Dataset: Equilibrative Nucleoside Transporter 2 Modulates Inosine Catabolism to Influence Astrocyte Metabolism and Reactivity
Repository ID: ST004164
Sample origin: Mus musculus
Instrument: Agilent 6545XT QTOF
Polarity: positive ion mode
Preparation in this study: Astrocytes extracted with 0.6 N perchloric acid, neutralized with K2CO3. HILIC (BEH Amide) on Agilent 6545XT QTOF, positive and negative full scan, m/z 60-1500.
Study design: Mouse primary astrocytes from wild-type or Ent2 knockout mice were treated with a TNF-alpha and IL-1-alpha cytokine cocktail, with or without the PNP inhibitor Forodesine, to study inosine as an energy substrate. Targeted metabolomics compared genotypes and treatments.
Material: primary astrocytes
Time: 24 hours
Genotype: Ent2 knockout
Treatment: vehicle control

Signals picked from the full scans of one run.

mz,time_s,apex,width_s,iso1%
253.227,749,2.6e2,5,-
153.091,750,5.5e2,122,-
108.044,750,4.0e2,48,-
125.071,751,4.9e2,69,-
288.289,751,2.9e2,11,-
169.085,752,6.2e2,106,-
105.954,752,3.6e2,39,-
123.055,755,2.6e2,5,-
223.976,756,1.4e3,112,-
85.065,756,4.0e2,36,-
109.101,756,6.4e2,112,-
429.239,756,3.5e2,8,-
449.358,757,3.4e2,24,-
320.873,757,2.9e2,11,-
119.086,758,4.3e2,35,-
413.265,758,3.9e2,15,-
345.130,758,3.5e2,41,-
619.177,758,3.4e2,5,-
97.065,759,1.4e3,124,-
222.112,759,3.3e2,16,-
213.992,759,2.8e2,7,-
421.328,759,6.1e2,132,-
437.302,760,2.7e2,8,-
115.076,761,6.9e2,93,-
329.157,761,3.1e2,12,-
138.127,763,2.6e2,3,-
167.107,763,8.4e2,137,-
265.002,763,3.9e2,65,-
156.138,764,8.1e2,82,-
391.283,764,4.1e2,98,-
55.054,764,3.3e2,18,-
125.071,764,5.7e2,103,-
413.264,764,3.3e2,10,-
74.096,764,2.7e2,5,-
237.195,765,4.6e2,150,-
176.875,766,2.9e2,5,-
85.084,766,2.5e2,3,-
251.982,766,6.6e2,88,-
152.070,766,4.1e2,25,-
136.062,767,5.5e2,74,-
141.091,767,4.1e2,47,-
82.914,767,3.9e2,34,-
82.065,767,2.9e2,3,-
109.064,768,5.9e2,15,-
122.096,768,4.8e2,38,-
155.107,768,4.0e2,34,-
55.054,768,3.4e2,2,-
429.239,768,3.0e2,7,-
436.111,768,2.7e2,4,-
123.081,769,1.4e3,171,-
125.096,769,3.9e2,5,-
288.288,769,4.2e2,18,-
132.076,769,4.0e2,58,-
107.086,770,4.0e2,45,-
195.122,770,3.0e2,5,-
196.169,771,1.2e3,91,-
83.050,771,4.9e2,17,-
153.138,772,3.3e2,30,-
157.086,773,3.6e2,31,-
123.055,773,3.1e2,7,-
143.117,773,3.0e2,2,-
427.377,773,5.9e2,150,-
85.065,773,3.5e2,11,-
253.142,773,2.9e2,3,-
239.127,773,2.5e2,5,-
463.317,775,3.3e2,12,-
152.107,775,3.0e2,3,-
179.106,775,2.8e2,6,-
128.070,776,3.3e2,11,-
112.076,776,3.1e2,2,-
74.096,776,3.5e2,9,-
176.875,776,3.1e2,6,-
241.002,777,8.8e2,86,-
112.095,777,4.6e2,43,-
122.096,777,4.5e2,38,-
413.265,777,2.9e2,3,-
124.076,777,5.3e2,5,-
253.227,779,4.5e2,65,-
79.054,779,4.2e2,73,-
124.086,780,4.8e2,110,-
142.122,780,4.4e2,68,-
55.054,780,4.1e2,18,-
449.358,780,3.6e2,21,-
110.096,781,3.2e2,10,-
169.133,781,2.9e2,9,-
105.954,782,4.2e2,32,-
304.898,782,3.6e2,17,-
329.157,782,3.2e2,7,-
239.212,782,2.9e2,15,-
183.101,782,4.5e2,86,-
155.070,782,3.8e2,62,-
157.169,783,3.8e2,20,-
109.064,784,4.3e2,7,-
288.288,785,2.9e2,12,-
222.113,785,2.7e2,3,-
95.086,785,8.3e2,141,-
101.060,786,7.2e2,84,-
155.108,786,2.9e2,4,-
107.086,787,4.1e2,26,-
111.044,787,3.9e2,10,-
112.076,787,3.1e2,8,-
413.264,787,2.6e2,3,-
162.899,788,2.9e2,4,-
123.117,789,4.2e2,51,-
345.130,789,3.0e2,6,-
181.123,790,3.9e2,20,-
108.044,790,3.3e2,13,-
449.357,793,3.5e2,4,-
117.110,794,6.1e2,58,-
193.121,794,2.7e2,6,-
110.071,795,6.6e2,147,-
239.211,795,4.0e2,4,-
109.064,795,4.2e2,8,-
137.096,795,3.5e2,6,-
463.316,795,3.5e2,12,-
123.055,795,3.2e2,4,-
124.024,795,2.9e2,6,-
393.286,796,4.2e2,103,-
81.913,796,4.1e2,34,-
55.054,797,3.4e2,7,-
413.264,797,2.5e2,3,-
165.090,797,2.7e2,5,-
103.086,798,8.9e2,135,-
143.117,798,3.1e2,10,-
214.179,799,4.0e2,51,-
152.070,799,3.9e2,34,-
110.096,799,3.0e2,5,-
111.044,799,2.9e2,7,-
113.060,800,7.6e2,115,-
82.914,800,3.8e2,18,-
119.086,800,3.3e2,13,-
124.076,801,4.1e2,6,-
157.086,801,3.4e2,19,-
93.070,802,3.6e2,26,-
329.157,802,2.4e2,3,-
447.343,802,2.8e2,3,-
108.044,803,2.9e2,3,-
137.096,805,3.6e2,3,-
425.361,805,2.7e2,9,-
169.133,805,2.6e2,5,-
447.343,806,2.9e2,7,-
141.091,807,4.1e2,20,-
184.179,807,2.7e2,8,-
123.116,808,3.4e2,4,-
195.138,809,3.8e2,33,-
82.997,809,3.9e2,5,-
83.050,809,2.9e2,5,-
109.064,810,4.5e2,19,-
96.080,811,2.4e2,3,-
77.038,811,5.1e2,63,-
153.138,811,3.6e2,22,-
391.283,811,3.5e2,35,-
55.054,811,3.2e2,7,-
81.913,812,3.7e2,7,-
73.084,812,3.0e2,5,-
138.066,812,1.4e3,115,-
142.122,812,3.9e2,10,-
118.122,812,3.6e2,15,-
141.091,813,4.3e2,12,-
437.097,813,3.4e2,3,-
265.003,813,2.9e2,3,-
155.069,814,3.5e2,12,-
425.361,814,3.1e2,4,-
86.060,814,9.9e2,225,-
127.074,814,4.9e2,111,-
181.123,815,3.3e2,3,-
105.953,815,3.0e2,7,-
112.076,816,3.0e2,3,-
110.096,816,4.0e2,7,-
222.112,816,2.8e2,9,-
211.133,816,2.6e2,5,-
97.065,817,1.1e3,53,-
82.914,817,3.7e2,21,-
107.086,817,3.2e2,22,-
122.096,818,4.3e2,21,-
113.115,818,2.8e2,5,-
82.998,819,3.8e2,8,-
119.086,819,3.4e2,14,-
183.101,819,4.1e2,17,-
123.116,820,2.9e2,13,-
155.107,821,2.7e2,7,-
425.362,821,3.2e2,5,-
112.076,822,3.2e2,5,-
155.070,822,4.0e2,12,-
81.913,822,3.8e2,14,-
137.096,823,3.2e2,8,-
222.112,823,3.1e2,10,-
253.227,823,3.9e2,15,-
265.003,823,2.6e2,9,-
105.954,824,4.5e2,10,-
79.054,824,3.7e2,12,-
110.096,825,3.8e2,14,-
181.123,825,2.7e2,6,-
112.095,825,4.5e2,40,-
153.091,825,3.3e2,8,-
118.122,827,3.6e2,8,-
153.138,828,4.1e2,32,-
345.130,829,2.8e2,7,-
143.117,830,5.4e2,30,-
194.116,830,3.9e2,31,-
